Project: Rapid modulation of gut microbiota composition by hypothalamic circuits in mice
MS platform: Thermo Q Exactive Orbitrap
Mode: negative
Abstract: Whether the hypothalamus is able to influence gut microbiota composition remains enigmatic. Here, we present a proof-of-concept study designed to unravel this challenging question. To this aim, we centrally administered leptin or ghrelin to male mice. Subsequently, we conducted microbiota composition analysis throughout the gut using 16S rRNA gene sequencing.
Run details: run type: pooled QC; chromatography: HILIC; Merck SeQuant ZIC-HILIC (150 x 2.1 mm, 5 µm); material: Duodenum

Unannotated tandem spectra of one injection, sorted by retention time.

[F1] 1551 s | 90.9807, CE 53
m/z 52.628, int 999; 76.151, int 947.

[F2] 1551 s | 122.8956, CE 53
m/z 53.263, int 626; 64.945, int 598; 69.620, int 610; 91.993, int 852; 118.283, int 723; 122.895, int 999.

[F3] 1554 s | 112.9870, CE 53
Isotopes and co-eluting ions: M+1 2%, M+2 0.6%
m/z 68.996, int 999; 112.987, int 38.

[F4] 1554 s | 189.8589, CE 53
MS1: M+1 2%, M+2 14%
m/z 61.988, int 999; 143.866, int 603; 161.877, int 445; 189.859, int 71.

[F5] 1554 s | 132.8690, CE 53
m/z 68.996, int 778; 91.990, int 164; 112.987, int 130; 115.005, int 176; 132.869, int 999.

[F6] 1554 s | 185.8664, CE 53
m/z 61.988, int 999; 91.993, int 82; 94.968, int 69; 130.897, int 69; 139.874, int 632; 151.167, int 74; 154.967, int 70; 157.884, int 408.

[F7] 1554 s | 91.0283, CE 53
m/z 58.485, int 780; 59.778, int 888; 64.778, int 999.

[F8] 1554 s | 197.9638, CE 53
m/z 58.098, int 28; 61.988, int 999; 68.996, int 88; 79.906, int 29; 115.819, int 28.

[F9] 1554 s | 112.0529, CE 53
m/z 57.422, int 168; 68.996, int 259; 91.992, int 462; 112.053, int 999.

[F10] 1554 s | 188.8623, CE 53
m/z 61.988, int 999; 91.993, int 85; 102.043, int 65; 124.893, int 183; 142.870, int 211.

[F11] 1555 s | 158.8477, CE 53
m/z 64.327, int 400; 80.411, int 436; 98.667, int 490; 158.849, int 999.

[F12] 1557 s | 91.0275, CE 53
m/z 50.239, int 707; 55.904, int 853; 71.465, int 860; 78.786, int 915; 86.684, int 999.

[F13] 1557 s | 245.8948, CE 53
m/z 61.988, int 999.

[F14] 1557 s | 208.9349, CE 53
m/z 50.083, int 377; 55.746, int 405; 56.339, int 401; 57.617, int 415; 61.988, int 999; 63.198, int 344; 68.996, int 807; 86.684, int 415; 87.836, int 433; 99.120, int 389; 149.769, int 445.

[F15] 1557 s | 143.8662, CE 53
m/z 50.826, int 625; 54.133, int 632; 60.254, int 839; 63.007, int 799; 91.990, int 999; 113.187, int 692.

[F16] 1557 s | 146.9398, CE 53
m/z 61.988, int 999.

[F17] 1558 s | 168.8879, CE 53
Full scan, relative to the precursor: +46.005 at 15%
m/z 61.989, int 999; 75.401, int 320; 122.896, int 987.

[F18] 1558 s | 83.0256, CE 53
m/z 51.965, int 95; 55.934, int 114; 56.025, int 105; 83.026, int 999.

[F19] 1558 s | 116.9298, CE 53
m/z 73.030, int 945; 99.927, int 999; 116.930, int 372.

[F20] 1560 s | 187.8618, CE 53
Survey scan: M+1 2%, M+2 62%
m/z 61.988, int 999; 141.869, int 667; 159.880, int 420; 187.862, int 58.

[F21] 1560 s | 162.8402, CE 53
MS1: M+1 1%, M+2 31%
m/z 54.363, int 26; 61.988, int 243; 71.473, int 24; 73.802, int 28; 81.154, int 28; 81.331, int 31; 84.134, int 30; 162.841, int 999.

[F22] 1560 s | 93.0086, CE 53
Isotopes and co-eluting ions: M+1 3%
m/z 65.015, int 722; 65.999, int 506; 77.944, int 479; 93.010, int 999.

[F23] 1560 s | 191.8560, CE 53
m/z 61.988, int 999; 91.991, int 46; 145.863, int 619; 163.874, int 312; 189.238, int 41.

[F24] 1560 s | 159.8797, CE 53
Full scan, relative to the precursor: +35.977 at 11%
m/z 53.905, int 60; 61.988, int 999; 62.057, int 72; 71.937, int 74; 87.926, int 81; 91.992, int 108; 141.869, int 915; 159.880, int 676.

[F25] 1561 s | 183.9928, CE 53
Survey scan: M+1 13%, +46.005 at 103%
m/z 57.976, int 91; 68.996, int 999; 69.999, int 652; 91.993, int 57; 112.987, int 98; 113.991, int 216; 169.219, int 52; 177.892, int 63.

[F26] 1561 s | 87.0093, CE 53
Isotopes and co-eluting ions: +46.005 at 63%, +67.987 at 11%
m/z 51.116, int 414; 87.010, int 999.

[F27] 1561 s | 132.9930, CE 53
m/z 68.996, int 999; 71.014, int 107; 112.988, int 233; 115.005, int 141.

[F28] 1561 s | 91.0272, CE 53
m/z 60.725, int 835; 75.443, int 999.

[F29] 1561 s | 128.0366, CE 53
m/z 62.428, int 380; 64.150, int 430; 70.772, int 437; 72.606, int 417; 73.020, int 451; 74.425, int 415; 91.992, int 536; 128.037, int 999.

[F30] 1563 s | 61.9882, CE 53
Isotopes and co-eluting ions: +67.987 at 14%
m/z 61.988, int 999.

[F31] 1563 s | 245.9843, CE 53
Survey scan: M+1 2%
m/z 61.988, int 999.

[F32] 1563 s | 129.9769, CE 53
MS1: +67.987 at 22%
m/z 61.988, int 999; 91.989, int 26; 91.994, int 28.

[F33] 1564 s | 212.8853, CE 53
m/z 55.055, int 48; 61.988, int 708; 80.002, int 54; 91.988, int 56; 91.993, int 110; 120.900, int 999; 184.904, int 234.

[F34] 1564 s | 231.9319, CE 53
m/z 55.924, int 39; 61.988, int 999; 62.507, int 52; 73.795, int 42; 89.488, int 46; 99.927, int 92.

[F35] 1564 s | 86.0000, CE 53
m/z 64.024, int 108; 67.062, int 103; 72.328, int 104; 86.000, int 999.

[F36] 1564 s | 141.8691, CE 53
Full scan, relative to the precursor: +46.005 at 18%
m/z 53.655, int 390; 56.092, int 385; 68.817, int 370; 79.601, int 387; 80.564, int 431; 90.554, int 403; 91.991, int 999; 101.332, int 449; 128.689, int 418; 141.870, int 654.

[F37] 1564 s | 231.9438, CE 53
m/z 61.988, int 999; 91.993, int 78; 99.927, int 164; 218.961, int 52; 221.967, int 52.

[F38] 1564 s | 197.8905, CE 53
m/z 61.988, int 999; 63.921, int 25; 68.996, int 108; 84.952, int 35; 133.035, int 31; 152.029, int 32.

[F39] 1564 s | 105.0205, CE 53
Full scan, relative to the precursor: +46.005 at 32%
m/z 52.741, int 121; 56.709, int 135; 59.014, int 999; 96.724, int 152.

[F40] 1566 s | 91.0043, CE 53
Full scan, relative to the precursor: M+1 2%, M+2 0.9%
m/z 55.202, int 903; 61.867, int 999; 75.281, int 998.

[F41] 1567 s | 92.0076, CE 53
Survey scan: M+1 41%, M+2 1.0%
m/z 58.385, int 785; 59.268, int 874; 60.286, int 815; 62.924, int 702; 65.644, int 925; 69.261, int 873; 72.887, int 783; 87.466, int 999.

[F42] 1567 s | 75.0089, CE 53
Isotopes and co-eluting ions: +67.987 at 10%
m/z 54.340, int 76; 54.654, int 66; 75.009, int 999.

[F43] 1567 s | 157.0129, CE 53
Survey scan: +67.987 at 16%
m/z 59.057, int 233; 68.919, int 267; 78.075, int 247; 89.025, int 999; 91.991, int 426.

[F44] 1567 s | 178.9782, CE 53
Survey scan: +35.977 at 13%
m/z 55.169, int 171; 78.615, int 209; 79.143, int 190; 84.991, int 999; 91.991, int 466; 119.294, int 227; 136.695, int 237; 148.225, int 196.

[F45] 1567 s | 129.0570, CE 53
m/z 71.952, int 105; 84.944, int 999; 91.991, int 138; 101.128, int 106.

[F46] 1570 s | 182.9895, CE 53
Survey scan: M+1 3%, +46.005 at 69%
m/z 68.996, int 999; 112.987, int 287.

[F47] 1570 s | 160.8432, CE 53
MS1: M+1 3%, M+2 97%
m/z 54.015, int 20; 85.987, int 22; 146.125, int 24; 160.843, int 999.

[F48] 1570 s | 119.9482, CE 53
m/z 61.988, int 999; 77.653, int 21.

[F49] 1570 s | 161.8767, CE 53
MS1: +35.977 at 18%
m/z 61.988, int 310; 74.982, int 146; 143.866, int 999; 161.877, int 658.

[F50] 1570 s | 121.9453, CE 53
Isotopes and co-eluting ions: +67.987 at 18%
m/z 61.988, int 999; 64.950, int 59; 65.913, int 61; 94.030, int 106.

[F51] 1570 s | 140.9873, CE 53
m/z 54.185, int 614; 57.291, int 597; 61.714, int 701; 66.889, int 738; 73.605, int 651; 86.689, int 697; 91.993, int 999; 94.981, int 759; 96.417, int 537; 133.469, int 794.

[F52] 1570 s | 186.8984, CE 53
m/z 61.988, int 999; 91.992, int 28; 101.972, int 31; 122.896, int 387; 143.148, int 31; 186.899, int 60.

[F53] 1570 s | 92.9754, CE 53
m/z 55.758, int 383; 62.689, int 379; 65.014, int 999; 75.705, int 355.

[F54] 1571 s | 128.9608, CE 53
m/z 71.015, int 101; 77.060, int 114; 84.944, int 999.

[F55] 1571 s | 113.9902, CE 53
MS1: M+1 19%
m/z 57.567, int 392; 68.996, int 999; 69.999, int 908; 70.366, int 358; 75.417, int 356; 77.577, int 404; 91.992, int 503; 104.270, int 437.

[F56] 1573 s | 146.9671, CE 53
m/z 61.988, int 999.

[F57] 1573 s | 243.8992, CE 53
m/z 61.988, int 999; 89.926, int 42; 91.990, int 33; 103.921, int 36; 197.907, int 23; 243.899, int 35.

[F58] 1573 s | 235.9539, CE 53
m/z 61.988, int 999.

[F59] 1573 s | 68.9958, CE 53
m/z 53.855, int 973; 65.575, int 999.

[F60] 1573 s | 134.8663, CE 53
m/z 65.015, int 177; 73.070, int 71; 89.026, int 76; 92.026, int 369; 102.862, int 79; 134.867, int 999.
